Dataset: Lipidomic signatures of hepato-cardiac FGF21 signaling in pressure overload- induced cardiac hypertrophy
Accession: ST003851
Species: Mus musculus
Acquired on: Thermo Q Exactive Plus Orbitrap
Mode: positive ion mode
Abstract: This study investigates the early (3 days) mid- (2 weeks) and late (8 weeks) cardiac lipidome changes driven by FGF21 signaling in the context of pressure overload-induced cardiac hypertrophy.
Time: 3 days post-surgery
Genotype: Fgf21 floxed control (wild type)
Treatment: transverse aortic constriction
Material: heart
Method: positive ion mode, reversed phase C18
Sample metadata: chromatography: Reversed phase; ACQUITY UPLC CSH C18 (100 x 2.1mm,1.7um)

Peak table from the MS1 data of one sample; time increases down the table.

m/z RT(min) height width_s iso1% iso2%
1486.9744 14.63 1.2e5 7 92 -
764.5235 14.63 1.1e5 6 - -
520.3479 14.63 1.1e5 57 - -
840.7278 14.63 1.1e5 12 - -
458.3109 14.63 1.0e5 75 - -
428.3004 14.63 8.2e4 73 - -
490.3010 14.63 8.1e4 36 - -
487.3589 14.63 7.1e4 32 - -
355.2835 14.63 7.1e4 77 - -
830.6627 14.66 2.0e6 7 51 -
709.7180 14.66 1.9e6 5 - -
1495.9618 14.66 6.2e5 7 67 -
577.5187 14.66 5.4e5 7 - -
792.5534 14.66 2.5e5 11 - -
684.6131 14.66 1.8e5 26 46 -
464.3217 14.66 1.2e5 39 - -
506.3323 14.66 1.1e5 39 - -
448.3266 14.66 1.1e5 75 - -
811.6043 14.66 9.2e4 12 - -
546.3636 14.66 8.4e4 36 - -
532.3483 14.66 8.3e4 34 - -
517.3354 14.66 7.2e4 19 - -
372.3467 14.66 7.1e4 14 - -
786.7002 14.70 1.5e6 8 49 -
800.7160 14.70 5.7e5 8 - -
501.4082 14.70 3.9e5 41 - -
758.6683 14.70 3.7e5 16 - -
487.3926 14.70 2.6e5 22 45 -
332.2062 14.70 1.5e5 38 - -
862.6915 14.70 1.4e5 10 - -
450.3060 14.70 1.3e5 79 - -
183.1014 14.70 1.1e5 114 - -
446.2746 14.70 1.0e5 75 - -
168.1017 14.70 8.9e4 266 - -
406.2433 14.70 8.1e4 39 - -
167.1066 14.70 7.1e4 46 - -
673.5190 14.73 1.7e6 6 - -
434.2744 14.73 1.4e5 65 - -
444.2952 14.73 1.2e5 102 - -
621.4875 14.77 1.1e6 18 56 -
1462.9706 14.77 7.0e5 10 113 -
1438.9710 14.77 5.8e5 8 75 -
964.7367 14.77 4.8e5 12 - -
1421.9452 14.77 4.2e5 10 - -
571.4715 14.77 3.7e5 12 - -
697.5201 14.77 2.4e5 8 - -
1469.9422 14.77 2.4e5 14 - -
310.3096 14.77 1.7e5 28 - -
863.6938 14.77 1.3e5 13 - -
330.2636 14.77 1.2e5 137 - -
1471.9610 14.80 1.7e6 8 91 -
826.6685 14.80 1.7e6 6 60 -
1447.9600 14.80 1.6e6 10 - -
882.7109 14.80 1.3e6 6 - -
169.0856 14.80 1.2e6 8 - -
388.2549 14.80 9.1e5 8 - -
590.4268 14.80 8.5e5 8 - -
369.3506 14.80 3.9e5 8 - -
612.5573 14.80 3.6e5 8 - -
300.1438 14.80 3.4e5 8 - -
898.7281 14.80 2.8e5 12 - -
195.1224 14.80 2.6e5 10 - -
888.7070 14.80 2.3e5 17 61 -
228.1955 14.80 2.0e5 115 - -
267.1584 14.80 1.7e5 17 - -
759.6373 14.80 1.7e5 39 - -
540.5347 14.80 1.6e5 20 - -
650.5112 14.84 1.5e6 6 - -
652.6590 14.84 1.1e6 8 - -
665.5130 14.84 5.1e5 10 38 -
155.1064 14.84 8.3e4 36 - -
783.5725 14.84 8.0e4 21 - -
881.4715 14.87 2.5e5 17 - -
696.6863 14.87 2.4e5 6 - -
836.6087 14.87 1.1e5 25 - -
886.7248 14.87 1.0e5 15 - -
284.3306 14.87 9.7e4 149 - -
485.3875 14.87 8.2e4 75 - -
695.5027 14.91 1.6e6 9 - -
914.7221 14.91 7.6e5 6 69 -
788.6726 14.91 6.5e5 28 47 -
838.6909 14.91 4.6e5 17 - -
807.5722 14.91 4.2e5 34 - -
682.5394 14.91 3.2e5 32 - -
813.6830 14.91 3.1e5 36 - -
516.3316 14.91 2.0e5 121 - -
734.5685 14.91 1.8e5 43 - -
290.1590 14.91 1.6e5 45 - -
226.1798 14.91 1.6e5 156 - -
830.5676 14.91 1.2e5 23 - -
422.2737 14.91 1.1e5 13 - -
779.5924 14.91 8.6e4 9 - -
1414.9726 14.94 1.5e6 9 80 -
864.7066 14.94 1.4e6 15 67 -
547.4713 14.94 1.4e6 9 41 -
1397.9471 14.94 9.2e5 6 87 -
794.6440 14.94 3.0e5 11 - -
448.3259 14.94 1.1e5 17 - -
1084.8307 14.98 6.6e5 15 - -
1042.7557 14.98 6.3e5 17 - -
830.6923 14.98 4.8e5 11 - -
850.4981 14.98 4.4e5 11 - -
577.5186 14.98 4.2e5 9 - -
336.2005 14.98 1.1e5 30 - -
686.5705 14.98 7.8e4 11 - -
337.2724 15.01 2.0e6 13 21 -
890.7215 15.01 1.7e6 9 61 -
833.4715 15.01 6.0e5 11 49 -
1086.8466 15.01 4.3e5 21 - -
369.3503 15.01 4.1e5 9 - -
1059.8158 15.01 3.5e5 27 - -
890.7003 15.01 2.4e5 13 - -
452.3933 15.01 1.1e5 17 - -
193.1218 15.01 1.1e5 21 - -
416.2139 15.01 9.3e4 31 - -
392.2866 15.01 8.8e4 13 - -
406.2427 15.01 7.8e4 11 - -
634.5391 15.05 8.4e5 25 47 -
982.7848 15.05 7.8e5 6 - -
917.7180 15.05 3.3e5 15 - -
712.6441 15.05 3.3e5 11 - -
738.6595 15.05 2.9e5 13 - -
643.5289 15.05 2.6e5 19 - -
900.7395 15.05 1.5e5 9 - -
334.1849 15.05 1.3e5 41 - -
665.4584 15.05 1.0e5 19 - -
197.0803 15.08 2.0e6 6 - -
984.8005 15.08 1.3e6 19 - -
1008.8003 15.08 1.2e6 9 63 -
1033.7947 15.08 1.1e6 11 - -
675.5345 15.08 4.9e5 11 49 -
1007.7800 15.08 3.7e5 6 - -
561.4871 15.08 1.7e5 15 - -
683.5427 15.08 1.5e5 36 - -
168.1014 15.08 1.2e5 21 - -
759.5716 15.08 1.2e5 23 - -
790.5736 15.08 1.1e5 39 - -
326.3771 15.08 1.0e5 13 - -
790.6911 15.12 1.9e6 9 51 -
878.7219 15.12 1.3e6 9 67 -
673.5178 15.12 1.3e6 9 52 -
764.6751 15.12 1.3e6 9 - -
904.7376 15.12 1.1e6 6 66 -
587.5029 15.12 6.8e5 9 - -
1437.9767 15.12 4.2e5 9 96 -
374.3412 15.12 1.4e5 132 - -
227.1270 15.12 1.1e5 23 - -
784.5840 15.12 1.0e5 23 - -
1416.9879 15.16 1.2e6 8 82 -
1060.8319 15.16 1.2e6 15 70 -
651.5350 15.16 8.2e5 13 50 -
1399.9624 15.16 7.8e5 8 90 -
1088.8616 15.16 5.9e5 13 83 -
1019.7611 15.16 3.8e5 11 - -
501.4073 15.16 3.4e5 31 - -
647.4581 15.16 2.9e5 38 - -
487.3918 15.16 2.5e5 58 - -
547.4713 15.19 9.0e5 8 - -
1485.0448 15.19 4.8e5 8 78 -
577.5082 15.19 2.9e5 13 - -
1429.9907 15.19 2.2e5 11 - -
432.2373 15.19 1.2e5 42 - -
341.3039 15.19 1.2e5 30 - -
1474.9741 15.23 1.6e6 11 - -
1079.8801 15.23 1.3e6 11 - -
1050.8442 15.23 9.2e5 11 - -
980.7685 15.23 9.0e5 8 80 -
1009.7956 15.23 8.8e5 15 - -
339.2882 15.23 5.9e5 11 - -
619.5287 15.23 4.2e5 15 - -
867.7052 15.23 3.6e5 15 - -
835.4881 15.23 1.8e5 15 - -
179.1064 15.23 1.4e5 141 - -
274.1639 15.23 1.3e5 23 - -
153.0908 15.23 1.2e5 136 - -
942.7291 15.26 1.2e6 15 71 -
884.7692 15.26 9.6e5 8 - -
909.7719 15.26 5.5e5 11 - -
636.5556 15.26 3.2e5 29 - -
724.7162 15.26 1.9e5 15 - -
183.1012 15.26 1.4e5 42 - -
195.1377 15.26 1.2e5 141 - -
910.7849 15.30 1.6e6 10 70 -
976.8307 15.30 1.4e6 6 - -
959.7848 15.30 6.5e5 31 82 -
1090.8775 15.30 6.0e5 15 83 -
1021.7757 15.30 4.9e5 13 - -
804.7065 15.30 3.2e5 13 - -
1070.8143 15.30 2.7e5 28 92 -
546.3999 15.30 1.4e5 103 - -
985.8011 15.33 1.4e6 21 - -
880.7386 15.33 4.9e5 36 - -
930.7537 15.33 3.8e5 25 - -
677.5498 15.33 3.3e5 25 - -
653.5502 15.33 2.4e5 15 - -
704.5154 15.33 1.7e5 154 - -
1046.8114 15.37 1.9e6 25 76 -
856.7389 15.37 1.8e6 8 62 -
1200.8918 15.37 9.5e5 8 83 34
956.7692 15.37 8.5e5 11 67 -
830.7228 15.37 8.4e5 8 58 -
1484.0370 15.37 7.5e5 10 - -
983.7879 15.37 6.6e5 10 - -
1226.9075 15.37 6.1e5 8 - -
615.5341 15.37 4.7e5 21 - -
1039.8234 15.37 4.6e5 21 - -
474.2848 15.37 3.1e5 324 - -
503.3196 15.37 2.8e5 235 - -
855.7259 15.37 2.6e5 10 - -
550.6278 15.37 1.4e5 23 - -
502.3726 15.37 1.2e5 53 - -
907.7289 15.40 2.0e6 10 - -
936.7799 15.40 2.0e6 8 65 -
399.2518 15.40 1.7e6 10 - -
910.7569 15.40 1.5e6 15 - -
1062.7867 15.40 8.4e5 8 - -
1051.8505 15.40 6.0e5 15 - -
549.4869 15.40 5.9e5 13 - -
921.1983 15.44 9.3e5 6 - -
1419.0036 15.44 8.5e5 15 79 -
1401.9776 15.44 5.7e5 8 83 -
385.2726 15.44 4.8e5 13 - -
881.7402 15.44 3.9e5 21 - -
1459.9953 15.44 3.3e5 10 88 -
976.8310 15.47 1.6e6 8 65 -
988.8034 15.47 1.1e6 19 - -
902.8165 15.47 9.7e5 6 - -
1025.8350 15.50 1.5e6 8 - -
1027.8499 15.50 9.5e5 8 - -
958.7851 15.50 9.4e5 10 - -
1000.8115 15.50 6.7e5 13 - -
928.8316 15.54 1.8e6 10 67 -
982.7844 15.54 1.0e6 6 - -
1008.8003 15.54 3.4e5 12 - -
258.2786 15.54 1.7e5 165 - -
901.7243 15.57 1.2e6 8 - -
981.8392 15.57 9.7e5 10 - -
936.7772 15.57 7.4e5 6 - -
1486.0539 15.57 3.5e5 8 - -
1460.0377 15.57 2.2e5 12 - -
754.6912 15.57 1.9e5 10 - -
444.2947 15.57 1.8e5 17 - -
925.7248 15.61 1.7e6 8 - -
991.8233 15.61 1.5e6 6 - -
1056.8344 15.61 1.2e6 15 64 29
963.7937 15.61 9.5e5 12 - -
1049.8345 15.61 4.4e5 17 - -
430.2790 15.61 2.0e5 29 - -
556.4411 15.61 1.2e5 12 - -
832.7390 15.64 2.0e6 8 55 -
951.7395 15.64 1.6e6 6 87 -
1044.8575 15.64 9.3e5 8 - -
806.7234 15.64 7.6e5 10 50 -
239.1483 15.64 2.6e5 109 - -
318.3151 15.64 2.2e5 214 - -
464.3220 15.64 2.0e5 218 - -
474.3053 15.64 1.9e5 21 - -
515.5371 15.64 1.5e5 14 - -
422.2740 15.64 1.4e5 12 - -
502.4106 15.64 1.4e5 21 - -
1421.0191 15.68 2.0e6 8 77 39
1403.9941 15.68 1.2e6 8 88 -
984.7998 15.68 9.1e5 19 - -
1028.8627 15.68 8.9e5 8 - -
1014.8212 15.68 7.4e5 12 81 -
502.3153 15.68 7.0e5 78 - -
977.7556 15.68 4.4e5 15 75 -
504.3523 15.68 1.8e5 43 - -
416.2633 15.68 1.5e5 38 - -
1482.0377 15.71 1.4e6 8 93 47
1039.8497 15.71 1.3e6 8 - -
1499.0629 15.71 5.2e5 11 - -
908.7475 15.71 4.1e5 12 - -
392.2638 15.71 2.0e5 243 - -
1018.8471 15.75 2.0e6 15 - -
964.8076 15.75 1.9e6 16 74 -
768.7075 15.75 1.6e6 8 - -
1068.8935 15.75 1.1e6 16 72 -
1082.9098 15.75 7.5e5 8 76 -
358.2578 15.75 2.0e5 19 - -
344.2422 15.75 1.8e5 33 - -
348.2376 15.78 2.3e5 231 - -
424.3624 15.78 1.7e5 41 - -
468.3886 15.78 1.5e5 31 - -
573.4871 15.82 8.7e5 8 - -
1094.9092 15.82 2.7e5 20 - -
358.3669 15.82 2.0e5 82 - -
478.3002 15.82 1.6e5 27 - -
352.3049 15.82 1.5e5 37 - -
478.3367 15.82 1.4e5 20 - -
881.7589 15.85 1.9e6 6 - -
927.7938 15.85 1.8e6 12 - -
274.2732 15.85 1.3e6 76 20 -
939.7885 15.85 1.3e6 8 - -
954.8200 15.85 1.2e6 12 - -
440.3572 15.85 5.1e5 16 - -
300.1436 15.85 3.5e5 20 - -
369.4279 15.85 2.2e5 235 - -
270.3147 15.85 1.9e5 24 - -
366.2480 15.85 1.9e5 207 - -
208.1329 15.85 1.8e5 92 - -
458.3102 15.85 1.5e5 31 - -
496.4201 15.85 1.4e5 14 - -
512.4149 15.85 1.3e5 22 - -
1423.0347 15.88 1.3e6 12 86 37
651.5341 15.88 9.7e5 10 - -
369.3506 15.88 7.2e5 8 - -
302.3045 15.88 4.9e5 27 - -
167.1178 15.88 4.6e5 222 - -
195.1223 15.88 2.0e5 76 - -
990.8221 15.91 1.8e6 8 - -
989.8268 15.91 1.5e6 8 - -
1006.8511 15.91 1.1e6 6 83 -
1032.8661 15.91 1.1e6 18 58 -
1406.0077 15.91 9.5e5 12 77 39
808.7385 15.91 9.4e5 10 61 -
1046.8747 15.91 7.1e5 10 62 -
1450.0535 15.91 7.1e5 10 42 -
782.7229 15.91 5.4e5 10 - -
1433.0261 15.91 4.3e5 10 - -
1427.9903 15.91 3.2e5 10 67 -
330.3358 15.91 2.5e5 93 - -
432.2584 15.91 2.1e5 72 - -
227.1749 15.91 1.8e5 94 - -
436.2897 15.91 1.7e5 55 - -
1058.9096 15.95 1.6e6 18 68 -
903.8207 15.95 1.3e6 22 - -
876.8019 15.95 9.7e5 6 - -
979.7704 15.95 7.4e5 16 79 -
1070.9081 15.95 4.7e5 12 86 -
1084.9258 15.95 3.9e5 14 - -
1084.8658 15.95 3.8e5 8 - -
515.4235 15.95 1.9e5 8 - -
1050.8465 15.98 1.6e6 6 70 -
1000.8045 15.98 1.4e6 12 68 -
374.2533 15.98 3.3e5 214 - -
448.2903 15.98 2.4e5 208 - -
434.3110 15.98 2.3e5 208 - -
492.3161 15.98 1.8e5 68 - -
1020.8634 16.02 1.6e6 16 65 62
1008.8672 16.02 1.4e6 8 57 -
955.7445 16.02 6.2e5 14 - -
625.5186 16.02 6.1e5 10 - -
1048.8906 16.02 5.5e5 22 - -
418.2796 16.02 3.5e5 212 - -
1027.8229 16.02 3.3e5 6 - -
416.2640 16.02 2.0e5 183 - -
418.2428 16.02 1.5e5 22 - -
936.7778 16.05 2.0e6 6 66 -
906.8478 16.05 1.6e6 18 - -
962.7896 16.05 6.6e5 6 70 -
225.2087 16.05 4.0e5 24 - -
880.8313 16.05 2.4e5 14 - -
164.1433 16.05 1.6e5 117 - -
1475.9881 16.05 1.5e5 16 - -
348.3251 16.05 1.4e5 18 - -
372.2372 16.05 1.3e5 22 - -
890.7963 16.08 1.8e6 12 - -
1052.8619 16.08 6.2e5 16 75 -
933.8443 16.08 3.1e5 16 - -
332.2062 16.08 2.3e5 91 - -
183.1012 16.08 2.1e5 35 - -
520.3481 16.08 1.7e5 181 - -
176.1390 16.08 1.7e5 20 - -
386.2893 16.08 1.4e5 14 - -
998.8731 16.12 1.9e6 10 64 -
880.7451 16.12 1.6e6 10 - -
941.8019 16.12 1.4e6 6 - -
551.5028 16.12 1.4e6 12 - -
905.8140 16.12 1.0e6 8 - -
399.2496 16.12 4.8e5 24 - -
415.2112 16.12 4.5e5 260 - -
158.1538 16.12 3.0e5 209 - -
537.5346 16.12 2.4e5 8 - -
320.2059 16.12 2.0e5 24 - -
364.2323 16.12 1.9e5 192 - -
929.8051 16.15 1.4e6 10 - -
1010.8799 16.15 8.3e5 14 - -
938.7900 16.15 7.6e5 12 - -
460.2903 16.15 2.1e5 223 - -
518.3323 16.15 1.5e5 175 - -
981.7869 16.18 1.2e6 16 71 -
956.7743 16.18 1.2e6 6 - -
1002.8216 16.18 1.1e6 8 78 -
1072.9257 16.18 4.9e5 14 91 -
344.2426 16.18 2.6e5 183 - -
196.1328 16.18 2.1e5 47 - -
394.3520 16.18 1.3e5 20 - -
810.7548 16.22 1.9e6 8 55 -
863.7720 16.22 1.1e6 8 - -
649.5192 16.22 7.3e5 12 - -
1086.9425 16.22 3.9e5 14 - -
430.2798 16.22 2.1e5 169 - -
957.7866 16.25 2.0e6 8 70 -
983.8017 16.25 1.5e6 8 75 -
404.2639 16.25 3.1e5 222 - -
404.3004 16.25 1.6e5 165 - -
400.2685 16.25 1.6e5 22 - -
422.2748 16.25 1.5e5 101 - -
342.2266 16.29 1.3e5 8 - -
